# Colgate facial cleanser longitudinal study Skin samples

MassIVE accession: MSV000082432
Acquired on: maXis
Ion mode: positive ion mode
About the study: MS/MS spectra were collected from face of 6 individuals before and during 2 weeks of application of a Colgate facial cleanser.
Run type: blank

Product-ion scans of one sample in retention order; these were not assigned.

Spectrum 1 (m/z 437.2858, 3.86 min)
437.287,100
435.270,24
419.277,3
399.202,4
319.151,3
215.194,3
207.090,3
203.100,3
183.144,3
159.115,3

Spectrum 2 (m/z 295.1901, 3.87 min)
295.187,100
293.208,67
293.174,39
275.198,33
209.117,55
179.112,29
171.115,33
155.104,73
103.077,38
99.080,34

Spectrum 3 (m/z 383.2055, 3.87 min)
383.210,75
381.190,100
365.201,36
355.113,74
323.087,30
253.188,28
252.082,36
167.074,33
127.109,43
111.044,28

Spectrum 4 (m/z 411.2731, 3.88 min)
411.279,58
409.259,100
409.213,43
300.116,30
252.162,32
251.163,29
193.162,36
183.139,43
175.112,32
101.058,35

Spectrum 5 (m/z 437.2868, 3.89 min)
437.287,100
435.267,25
419.268,12
377.224,3
331.101,3
328.134,3
252.160,5
219.099,4
217.141,4
179.077,4

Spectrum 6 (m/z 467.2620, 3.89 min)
467.262,100
465.253,62
291.200,13
283.154,15
251.160,23
251.124,19
198.107,14
187.150,13
147.081,14
125.059,14

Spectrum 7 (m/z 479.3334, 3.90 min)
477.259,7
461.293,5
253.150,5
252.165,20
251.160,100
250.139,4
249.144,7
249.108,5
167.079,5
109.068,4

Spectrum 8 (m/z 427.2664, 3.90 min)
427.270,100
425.263,51
425.222,74
411.238,47
255.114,49
153.091,46
139.112,46
127.077,51
125.093,56
82.077,47

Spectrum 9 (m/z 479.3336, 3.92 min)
477.280,6
477.245,6
462.323,5
271.088,4
253.139,4
252.166,14
251.161,100
249.144,9
193.085,4
171.117,5

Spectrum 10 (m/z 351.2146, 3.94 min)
351.211,100
349.200,23
331.178,6
315.202,6
293.176,5
251.118,5
233.114,9
197.083,5
149.134,5
102.063,5

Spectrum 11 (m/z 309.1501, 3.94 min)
309.149,100
307.191,12
290.145,9
267.103,15
235.072,14
207.082,16
185.098,17
177.138,9
162.067,11
139.084,11

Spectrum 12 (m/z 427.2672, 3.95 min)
427.265,100
425.253,27
411.237,13
409.258,11
351.211,13
251.160,12
183.094,12
175.110,13
165.051,15
109.062,11

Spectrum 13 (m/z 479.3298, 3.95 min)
477.276,24
477.248,26
459.207,12
445.250,17
327.122,12
255.118,18
251.156,100
165.070,14
158.117,11
145.105,11

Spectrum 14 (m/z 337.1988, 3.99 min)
337.199,100
335.211,11
335.172,11
296.098,6
275.196,5
223.132,5
219.176,4
207.117,4
163.101,5
105.070,6

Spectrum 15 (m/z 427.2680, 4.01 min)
427.263,100
409.270,15
325.137,21
275.169,15
211.052,16
175.074,19
155.108,18
149.101,16
123.045,40
97.067,18

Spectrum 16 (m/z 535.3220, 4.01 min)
535.325,100
533.295,37
533.272,36
517.321,22
309.161,17
307.181,16
210.084,17
195.106,18
177.055,21
113.066,15

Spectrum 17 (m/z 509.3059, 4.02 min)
509.300,73
507.287,99
507.253,100
335.181,35
273.142,32
261.099,38
167.069,50
155.071,36
135.082,30
125.094,46

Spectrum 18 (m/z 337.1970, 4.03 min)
337.198,100
335.213,13
335.177,10
320.183,7
319.176,7
222.122,8
173.131,7
168.107,7
119.074,6
113.020,7

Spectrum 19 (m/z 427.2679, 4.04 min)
427.265,100
425.264,34
311.186,22
276.125,22
231.169,27
119.087,24
117.092,24
107.088,32
101.062,25
99.045,35

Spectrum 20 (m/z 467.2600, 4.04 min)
467.258,77
465.248,79
450.276,17
433.266,17
351.177,25
293.140,25
265.142,22
263.123,19
251.126,100
215.126,18

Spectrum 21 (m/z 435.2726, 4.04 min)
435.273,100
433.253,19
417.258,6
291.197,6
263.121,5
246.140,5
243.102,6
181.050,7
178.091,5
157.092,5

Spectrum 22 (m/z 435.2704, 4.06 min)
435.272,100
433.256,16
419.273,7
401.207,4
317.171,4
285.141,4
227.128,5
203.145,4
181.085,7
167.074,6

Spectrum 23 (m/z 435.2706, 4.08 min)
435.270,100
433.249,10
417.264,6
335.176,4
319.151,6
283.110,3
180.079,6
143.107,3
129.054,3
115.040,4

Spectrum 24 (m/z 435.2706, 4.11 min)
435.268,100
433.254,23
433.213,7
335.187,6
291.189,4
185.118,5
183.095,3
171.104,3
147.116,4
95.051,3

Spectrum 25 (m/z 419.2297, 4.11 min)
419.235,92
402.222,30
401.216,100
383.220,35
245.139,34
231.125,29
228.128,38
227.129,68
213.114,92
181.047,42

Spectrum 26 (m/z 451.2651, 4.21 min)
451.263,100
449.251,42
433.253,8
430.197,7
337.208,7
291.159,10
222.074,7
166.060,10
143.069,7
137.100,7

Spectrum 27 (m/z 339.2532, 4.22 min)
339.256,87
337.201,70
323.235,43
321.242,100
259.202,32
241.189,60
215.120,35
199.130,42
155.106,30
147.119,31

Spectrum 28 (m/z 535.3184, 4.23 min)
535.322,100
533.303,38
518.345,8
461.323,10
419.228,8
401.224,7
355.118,8
282.141,9
225.124,10
209.173,8

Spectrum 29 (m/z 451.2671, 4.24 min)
451.264,100
449.251,24
449.212,11
433.256,12
391.217,10
390.176,6
293.179,9
291.158,7
139.109,6
109.061,5

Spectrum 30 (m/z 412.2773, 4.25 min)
410.259,42
393.224,39
379.248,31
375.254,47
333.201,35
235.138,33
224.168,30
182.123,30
173.129,44
143.105,100

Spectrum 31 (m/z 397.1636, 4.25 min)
397.166,100
395.273,34
395.242,27
395.170,17
377.270,19
327.083,30
246.115,19
245.115,73
175.040,64
163.033,17

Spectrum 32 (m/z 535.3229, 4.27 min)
535.322,100
533.305,35
516.314,8
515.285,7
515.153,7
479.253,9
391.243,7
267.154,9
180.064,7
163.121,6

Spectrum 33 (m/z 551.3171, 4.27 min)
551.322,100
549.308,77
548.319,16
534.338,16
393.192,14
350.210,15
335.187,34
309.175,15
267.157,17
251.123,15

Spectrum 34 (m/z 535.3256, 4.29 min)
535.321,100
533.303,61
519.300,10
419.235,9
335.184,13
251.120,17
221.089,11
206.161,9
181.121,15
95.049,9

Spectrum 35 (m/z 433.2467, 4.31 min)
431.232,21
416.238,16
415.232,83
397.222,17
246.142,19
245.138,100
227.126,83
189.112,15
177.127,16
171.109,20

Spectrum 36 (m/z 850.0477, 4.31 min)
850.040,40
848.467,8
809.024,17
807.997,100
675.978,16
563.973,8
464.264,9
299.921,13
291.112,9
243.033,8

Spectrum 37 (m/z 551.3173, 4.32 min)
551.316,100
549.301,60
491.285,17
389.184,19
365.192,15
337.098,29
233.153,17
186.095,12
184.075,18
153.089,14

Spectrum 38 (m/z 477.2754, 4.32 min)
477.282,100
475.263,47
459.249,13
444.257,15
263.202,16
245.137,18
233.074,13
171.113,18
169.119,14
137.060,18

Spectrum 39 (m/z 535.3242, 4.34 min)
535.323,100
533.308,46
532.316,12
480.341,10
475.270,16
392.272,9
326.672,8
309.172,18
267.156,11
249.145,8

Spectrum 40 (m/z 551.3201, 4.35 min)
551.322,100
549.363,23
549.297,67
515.290,15
351.219,18
351.176,18
335.174,18
193.120,34
184.072,21
139.072,17

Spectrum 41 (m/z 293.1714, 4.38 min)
291.190,41
277.212,45
276.170,34
275.201,100
179.108,54
177.085,29
163.111,31
123.074,38
123.038,58
107.084,38

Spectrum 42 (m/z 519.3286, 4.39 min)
519.330,100
517.307,20
517.248,13
481.286,10
347.176,10
309.165,8
293.185,7
183.092,7
150.065,8
143.108,8

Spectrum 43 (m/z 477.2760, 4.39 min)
477.277,100
475.267,81
461.252,22
460.279,15
459.260,21
457.234,18
443.272,19
335.174,19
227.128,36
125.092,16

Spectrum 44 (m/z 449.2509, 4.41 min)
449.249,100
447.273,15
447.235,39
349.225,8
281.174,8
195.062,7
165.091,7
151.075,11
119.083,8
109.058,8

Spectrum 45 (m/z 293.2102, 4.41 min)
293.207,100
277.216,25
275.201,19
257.183,16
247.200,12
231.155,14
217.159,13
194.074,13
183.090,16
153.092,15

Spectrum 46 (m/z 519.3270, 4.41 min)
519.331,100
517.322,11
517.281,22
485.303,12
465.286,14
331.199,14
223.114,10
209.153,13
101.062,18
93.071,17

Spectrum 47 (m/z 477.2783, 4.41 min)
477.279,100
475.305,12
475.264,77
459.271,16
439.307,11
361.243,10
355.152,9
291.096,9
267.159,22
245.140,13

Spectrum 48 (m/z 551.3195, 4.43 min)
551.317,93
549.299,100
535.331,33
327.128,27
251.129,27
239.128,28
209.119,28
184.081,30
177.050,27
127.075,32

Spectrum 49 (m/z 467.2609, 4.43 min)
467.261,100
465.254,96
449.248,20
309.168,32
307.187,23
267.164,18
250.159,18
249.107,22
99.046,21
95.083,18

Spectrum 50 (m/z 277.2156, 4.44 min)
277.212,100
261.175,37
215.191,34
207.136,45
201.111,28
179.139,29
161.092,36
149.028,35
123.078,37
121.097,27

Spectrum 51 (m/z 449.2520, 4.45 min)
449.251,100
447.265,24
447.228,30
433.256,14
335.181,20
333.199,19
247.096,16
223.089,16
193.115,17
183.102,20

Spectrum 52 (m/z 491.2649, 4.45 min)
491.265,100
489.283,55
489.242,19
475.268,21
471.256,22
455.258,18
335.186,18
261.111,19
227.131,23
153.054,23

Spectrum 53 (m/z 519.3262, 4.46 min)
517.313,98
517.275,100
499.300,34
361.185,39
317.173,45
297.124,31
232.138,31
191.077,33
175.106,46
159.111,35

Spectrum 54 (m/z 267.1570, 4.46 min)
267.156,100
265.179,10
249.142,9
222.121,6
193.060,7
189.169,6
161.095,5
137.094,7
127.075,6
96.094,7

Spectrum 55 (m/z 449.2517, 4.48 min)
449.253,100
447.295,30
447.263,21
447.233,31
431.226,14
351.210,22
287.204,13
249.140,17
193.124,23
179.106,14

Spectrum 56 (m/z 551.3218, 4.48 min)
551.315,100
549.373,21
549.326,33
549.297,35
549.268,23
335.177,22
309.162,26
290.208,29
251.131,22
125.101,21

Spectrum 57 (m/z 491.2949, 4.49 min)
491.299,100
489.279,43
489.251,29
395.122,20
349.163,22
265.135,34
251.136,18
227.128,18
163.038,20
107.051,19

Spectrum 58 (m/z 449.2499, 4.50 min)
449.248,100
447.227,47
393.230,12
351.217,16
348.239,15
264.163,13
248.139,16
227.127,13
209.114,26
185.080,13

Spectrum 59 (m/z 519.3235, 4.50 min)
519.319,100
517.300,50
503.333,15
500.302,19
389.214,15
335.186,16
261.108,32
207.114,16
147.117,22
127.106,19

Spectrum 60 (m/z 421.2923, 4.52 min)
421.291,100
419.273,28
419.233,14
403.285,10
373.240,4
365.188,6
161.143,4
136.073,4
127.114,5
125.059,4

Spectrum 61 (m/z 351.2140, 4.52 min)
351.212,100
349.196,27
349.157,7
325.193,12
247.079,10
184.070,6
183.103,8
171.147,10
167.108,11
91.051,6

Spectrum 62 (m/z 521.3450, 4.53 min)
521.347,100
519.328,75
503.340,8
423.228,9
297.106,10
293.168,10
275.167,11
191.144,9
183.140,12
133.104,11

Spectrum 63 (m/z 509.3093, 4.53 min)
507.303,100
507.243,60
409.261,37
363.255,35
235.161,33
213.102,40
209.151,34
206.148,34
179.106,36
123.079,32

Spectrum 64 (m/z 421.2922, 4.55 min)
421.293,100
419.282,18
419.239,22
419.203,5
403.281,9
361.214,5
317.207,5
235.063,4
208.154,7
181.082,4

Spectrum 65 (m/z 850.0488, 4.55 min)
850.053,33
810.019,9
809.064,9
809.008,23
808.008,100
675.975,18
543.958,11
451.954,9
181.050,8
93.071,11

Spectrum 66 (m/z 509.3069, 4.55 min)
507.285,100
506.317,36
475.309,30
442.343,30
247.110,32
211.126,32
191.067,31
185.134,50
143.107,31
123.080,41

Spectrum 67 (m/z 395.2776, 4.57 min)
395.282,75
393.222,86
379.245,48
377.267,100
360.257,41
227.167,48
189.129,70
165.128,42
165.091,44
99.044,41

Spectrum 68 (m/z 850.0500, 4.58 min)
850.049,40
809.080,10
809.012,15
808.000,100
695.977,8
675.974,11
563.963,10
529.197,8
336.218,8
177.053,10

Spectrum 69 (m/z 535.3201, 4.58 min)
535.320,100
533.305,40
501.324,9
498.280,10
419.235,9
335.144,9
307.190,11
267.156,21
251.123,9
229.167,11

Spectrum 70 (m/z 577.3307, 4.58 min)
577.326,100
575.324,48
575.280,22
521.302,18
441.202,15
337.104,32
335.178,21
319.144,25
257.149,17
163.108,15

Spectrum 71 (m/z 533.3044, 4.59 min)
533.311,100
531.290,26
515.290,10
499.309,16
419.227,13
313.221,10
261.106,11
251.127,16
195.141,12
107.084,12

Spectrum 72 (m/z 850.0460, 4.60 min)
850.047,42
809.005,14
808.000,100
675.974,11
583.992,9
544.962,6
386.142,6
253.142,6
210.088,6
177.055,8

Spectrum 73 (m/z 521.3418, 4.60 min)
521.338,100
519.329,76
519.288,57
503.294,12
295.192,10
265.155,12
257.196,15
143.105,12
123.041,22
97.066,11

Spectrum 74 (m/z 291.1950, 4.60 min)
273.183,60
255.178,56
247.169,58
216.140,48
201.124,50
194.125,60
185.095,60
183.122,54
109.097,100
95.084,87

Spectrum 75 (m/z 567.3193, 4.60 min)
567.311,100
565.370,75
565.297,92
564.354,29
475.288,24
351.164,25
281.170,21
265.142,24
251.123,67
233.087,20

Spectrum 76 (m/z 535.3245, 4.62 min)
535.320,100
533.304,70
532.294,10
515.276,12
369.232,10
334.207,10
277.178,16
251.125,11
231.133,10
150.064,11

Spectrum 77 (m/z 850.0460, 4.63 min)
850.049,42
809.003,24
808.005,100
675.981,8
436.276,5
431.936,6
301.183,5
291.155,6
147.080,8
125.056,7

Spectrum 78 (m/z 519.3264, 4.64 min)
519.333,100
517.300,37
517.255,19
516.294,13
501.313,21
484.316,14
333.170,19
280.199,12
251.163,17
243.138,12

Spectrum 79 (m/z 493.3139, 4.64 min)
493.310,35
491.298,100
491.254,84
475.300,25
377.264,28
321.135,31
199.149,37
191.142,28
171.115,28
127.109,27

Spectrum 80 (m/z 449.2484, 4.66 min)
449.251,100
447.304,14
447.261,36
447.234,29
335.161,14
290.157,14
275.127,15
237.117,13
193.122,14
135.078,14

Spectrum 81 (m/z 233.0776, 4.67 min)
233.077,100
95.084,9

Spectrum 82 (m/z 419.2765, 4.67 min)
417.266,53
401.269,24
400.243,40
399.234,100
361.248,21
245.133,30
233.110,27
227.127,20
191.068,42
109.100,37

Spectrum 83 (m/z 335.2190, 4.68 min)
335.216,100
333.236,5
333.205,9
333.165,4
317.204,10
243.145,6
149.138,8
147.122,5
135.047,5
124.084,5

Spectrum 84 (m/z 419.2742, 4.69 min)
419.275,100
417.224,27
417.185,16
399.235,59
245.137,52
233.123,18
229.147,34
228.129,15
191.073,19
107.085,19

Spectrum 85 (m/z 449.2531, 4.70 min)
449.253,100
447.273,76
447.228,39
393.228,27
351.214,24
335.174,21
289.132,21
277.132,22
263.130,20
111.089,20

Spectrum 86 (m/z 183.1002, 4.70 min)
183.101,100
167.106,18
165.092,10
164.032,11
161.095,9
148.121,7
123.040,8
115.980,11
95.086,11

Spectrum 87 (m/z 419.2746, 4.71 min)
419.271,100
417.260,20
417.223,20
402.266,12
401.194,10
399.235,15
245.144,12
227.126,18
99.045,10
93.071,10

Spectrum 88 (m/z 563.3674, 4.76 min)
563.366,100
561.342,60
561.269,16
421.255,11
415.233,13
405.218,13
375.219,10
371.141,14
245.153,10
178.102,10

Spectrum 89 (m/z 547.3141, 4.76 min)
545.339,100
545.277,15
529.295,28
511.298,32
373.226,17
371.226,18
359.206,30
337.100,24
213.114,21
177.052,19

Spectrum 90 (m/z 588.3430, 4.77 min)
588.338,56
585.316,74
553.328,81
533.306,100
347.186,59
335.231,67
245.153,63
235.129,88
191.106,80
171.100,61

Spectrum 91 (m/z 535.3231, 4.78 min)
535.324,100
533.373,19
533.297,61
335.181,18
293.171,26
251.120,24
249.137,16
225.101,23
184.071,70
177.090,16

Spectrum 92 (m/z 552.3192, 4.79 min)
552.320,69
550.346,52
550.310,54
549.379,66
549.343,100
549.307,82
537.347,34
335.187,39
233.109,35
227.127,34

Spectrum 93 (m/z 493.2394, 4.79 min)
493.245,99
491.301,100
477.320,33
457.330,24
267.157,24
259.021,27
251.166,29
197.114,23
145.100,26
127.074,41

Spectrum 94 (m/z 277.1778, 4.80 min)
277.176,100
259.130,9
241.156,10
212.976,7
204.094,7
202.133,8
175.078,7
173.129,7
169.099,8
151.074,12

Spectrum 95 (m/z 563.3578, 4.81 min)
563.352,100
561.339,64
529.308,11
505.310,13
483.261,11
421.257,11
185.129,15
183.102,13
173.063,11
95.047,12

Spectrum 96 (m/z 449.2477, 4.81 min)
449.253,100
447.275,25
447.239,17
361.229,12
319.177,14
305.127,12
244.111,14
241.167,12
165.090,17
123.041,12

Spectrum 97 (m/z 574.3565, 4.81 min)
574.360,100
571.286,40
557.334,38
419.232,39
227.163,50
214.158,38
209.152,71
170.115,59
109.063,41
107.084,42

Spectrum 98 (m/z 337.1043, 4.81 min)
337.108,100
335.216,26
335.180,24
319.233,9
273.212,10
231.143,9
159.111,11
153.125,9
143.111,8
125.097,9

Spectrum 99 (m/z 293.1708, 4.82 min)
293.169,100
289.126,29
277.142,25
274.190,22
273.164,22
257.201,25
209.159,25
175.119,25
123.038,24
109.101,21

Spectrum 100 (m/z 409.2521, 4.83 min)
409.254,100
407.284,15
407.244,21
407.200,16
389.229,17
269.133,17
205.118,15
183.144,15
165.131,19
99.043,16
